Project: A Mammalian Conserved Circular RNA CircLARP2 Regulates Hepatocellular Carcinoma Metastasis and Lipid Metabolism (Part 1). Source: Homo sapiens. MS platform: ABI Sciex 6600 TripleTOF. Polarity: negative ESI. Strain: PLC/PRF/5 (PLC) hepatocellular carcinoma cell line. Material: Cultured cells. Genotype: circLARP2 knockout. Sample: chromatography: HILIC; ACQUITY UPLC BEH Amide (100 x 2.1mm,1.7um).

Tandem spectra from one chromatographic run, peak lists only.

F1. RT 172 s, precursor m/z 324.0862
<pre>
251.090,40
148.867,20
147.045,80
135.038,20
129.035,100
127.084,20
92.922,20
59.012,20
</pre>

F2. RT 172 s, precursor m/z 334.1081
<pre>
334.112,100
259.919,5
256.118,5
230.070,5
230.059,11
204.061,5
204.043,11
203.071,5
186.054,11
142.065,21
129.035,5
128.094,5
101.001,5
99.011,5
83.048,5
74.005,5
59.013,5
43.001,11
</pre>

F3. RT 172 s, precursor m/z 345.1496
<pre>
311.164,30
299.156,39
267.180,30
235.151,100
229.139,39
178.125,20
176.110,20
166.121,30
150.095,20
137.075,20
134.048,49
127.094,20
125.072,30
115.049,20
111.054,20
91.058,20
74.022,71
41.997,20
</pre>

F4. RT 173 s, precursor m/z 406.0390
<pre>
370.959,20
369.940,20
352.051,40
334.107,20
271.098,100
270.095,20
235.157,40
235.147,60
229.129,40
223.143,20
218.121,40
178.114,20
166.121,20
160.109,20
134.045,60
122.058,20
111.083,20
74.026,60
</pre>

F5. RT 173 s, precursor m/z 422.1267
<pre>
422.127,5
288.060,5
287.071,50
287.059,27
287.037,5
271.101,11
259.056,5
229.065,5
226.116,5
157.027,5
135.048,11
134.048,100
116.923,5
</pre>

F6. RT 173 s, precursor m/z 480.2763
<pre>
480.281,16
463.079,10
393.215,10
345.091,57
344.095,26
287.052,5
285.271,5
284.273,5
284.256,10
283.274,16
283.260,21
255.233,100
253.205,5
224.069,10
160.020,5
140.012,5
134.053,10
134.044,10
</pre>

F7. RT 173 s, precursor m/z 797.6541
<pre>
797.662,100
761.469,5
745.554,8
710.322,3
660.521,3
660.495,5
659.557,3
659.510,22
659.463,3
506.331,3
504.285,3
498.288,3
481.310,3
281.246,3
96.918,3
94.925,13
92.933,8
92.925,5
</pre>

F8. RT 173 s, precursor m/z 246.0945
<pre>
142.057,33
140.107,33
130.083,33
100.937,100
75.020,33
74.026,67
</pre>

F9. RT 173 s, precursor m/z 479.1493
<pre>
464.310,9
345.091,4
344.092,100
343.100,4
283.262,7
283.253,4
282.253,10
281.260,4
254.215,7
253.214,5
134.053,4
</pre>

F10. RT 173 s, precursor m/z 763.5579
<pre>
714.564,6
713.543,60
713.502,4
689.542,11
687.540,4
499.283,6
498.291,100
</pre>

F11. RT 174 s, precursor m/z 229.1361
<pre>
142.025,100
141.012,50
126.995,50
109.045,100
100.006,50
91.053,100
74.025,100
59.012,50
57.974,50
41.998,50
</pre>

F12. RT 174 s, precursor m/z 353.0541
<pre>
335.033,67
289.091,67
283.120,33
273.094,67
227.070,67
207.115,33
207.016,33
207.006,67
206.015,67
195.034,33
163.017,33
163.004,100
147.043,33
147.028,33
93.035,67
79.961,100
74.027,33
59.014,67
</pre>

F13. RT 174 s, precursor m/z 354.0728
<pre>
335.980,40
207.008,27
206.017,67
189.006,13
172.053,13
163.004,100
157.036,13
155.995,13
147.043,13
146.052,27
144.996,13
135.054,13
134.045,13
94.977,27
79.961,13
79.953,13
43.000,27
42.006,13
</pre>

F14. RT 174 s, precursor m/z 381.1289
<pre>
381.133,50
311.151,100
299.156,50
267.173,75
266.209,50
259.075,75
235.136,100
233.085,50
186.089,50
134.047,50
125.069,25
121.046,25
111.055,25
101.025,25
89.025,25
74.023,25
59.011,25
41.997,25
</pre>

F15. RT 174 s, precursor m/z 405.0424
<pre>
361.206,25
311.164,100
299.154,25
283.021,25
271.096,25
270.107,25
267.168,25
259.075,25
235.145,25
134.049,75
96.962,25
74.020,25
</pre>

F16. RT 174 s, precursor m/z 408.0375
<pre>
371.967,100
259.923,50
148.038,50
134.052,50
134.040,50
120.972,50
78.953,50
</pre>

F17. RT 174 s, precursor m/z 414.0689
<pre>
414.070,5
395.962,5
395.942,5
354.256,10
285.162,5
279.017,15
244.079,5
224.067,5
164.984,15
135.044,5
134.047,100
120.972,15
114.012,5
98.022,5
</pre>

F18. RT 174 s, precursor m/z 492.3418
<pre>
456.021,75
338.987,50
324.269,25
318.037,25
295.290,25
295.263,25
279.012,25
267.235,75
255.069,25
253.073,25
224.074,75
198.959,50
196.048,25
196.038,100
179.034,25
134.045,100
134.029,25
78.957,50
</pre>

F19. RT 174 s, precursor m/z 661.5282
<pre>
661.532,100
492.381,12
492.337,42
448.214,6
418.307,6
267.242,6
267.232,6
134.047,12
</pre>

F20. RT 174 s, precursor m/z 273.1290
<pre>
227.136,16
195.158,32
126.932,16
108.027,16
96.961,16
74.026,100
69.036,16
41.998,32
</pre>

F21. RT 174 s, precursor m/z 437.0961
<pre>
352.220,33
341.244,100
335.967,33
303.062,33
297.249,33
291.207,33
272.108,33
230.057,33
228.056,33
213.064,33
204.065,67
196.030,33
189.053,33
152.994,67
140.009,33
134.047,33
85.031,33
74.023,33
</pre>

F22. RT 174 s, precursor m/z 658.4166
<pre>
658.410,100
493.323,13
437.275,27
330.182,13
251.099,13
</pre>

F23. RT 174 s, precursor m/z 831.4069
<pre>
752.419,7
752.357,7
751.390,100
733.369,22
721.387,22
721.364,15
671.468,15
659.528,7
659.521,15
659.510,30
659.402,7
658.471,7
658.457,7
658.395,22
417.227,7
283.222,7
130.887,7
128.896,22
</pre>

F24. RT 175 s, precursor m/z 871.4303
<pre>
833.559,32
831.504,32
831.455,47
797.678,63
797.650,47
797.436,32
751.382,32
737.534,32
721.379,32
687.540,63
659.496,16
658.406,16
417.233,16
168.856,16
128.892,16
110.894,16
94.923,97
92.929,100
</pre>

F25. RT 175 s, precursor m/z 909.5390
<pre>
909.550,100
906.687,5
872.499,5
871.553,9
871.532,21
871.499,12
859.420,5
797.674,2
797.646,2
751.359,2
749.508,2
687.544,5
501.219,2
281.256,2
208.842,7
94.929,2
94.924,2
92.922,2
</pre>

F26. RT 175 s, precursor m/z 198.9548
<pre>
180.951,100
116.934,100
43.006,50
43.001,100
</pre>

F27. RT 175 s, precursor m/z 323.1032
<pre>
189.093,33
161.058,33
160.987,33
158.030,33
153.061,33
148.038,33
129.034,33
111.017,67
101.028,33
59.009,33
47.001,33
46.997,100
</pre>

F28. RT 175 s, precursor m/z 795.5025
<pre>
761.612,3
761.581,4
761.515,3
761.473,3
759.442,3
745.547,4
745.505,6
702.498,3
688.558,12
687.537,100
685.512,3
509.286,4
509.273,3
281.249,6
94.925,9
92.929,40
</pre>

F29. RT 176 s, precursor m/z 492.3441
<pre>
492.343,100
478.287,8
456.015,5
344.103,14
343.089,11
295.259,8
283.284,5
282.246,5
281.244,33
267.225,8
253.214,5
224.069,5
224.057,5
198.951,8
196.036,34
134.047,5
78.962,5
78.957,5
</pre>

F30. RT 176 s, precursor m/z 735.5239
<pre>
688.539,5
687.537,100
686.535,2
685.534,32
</pre>
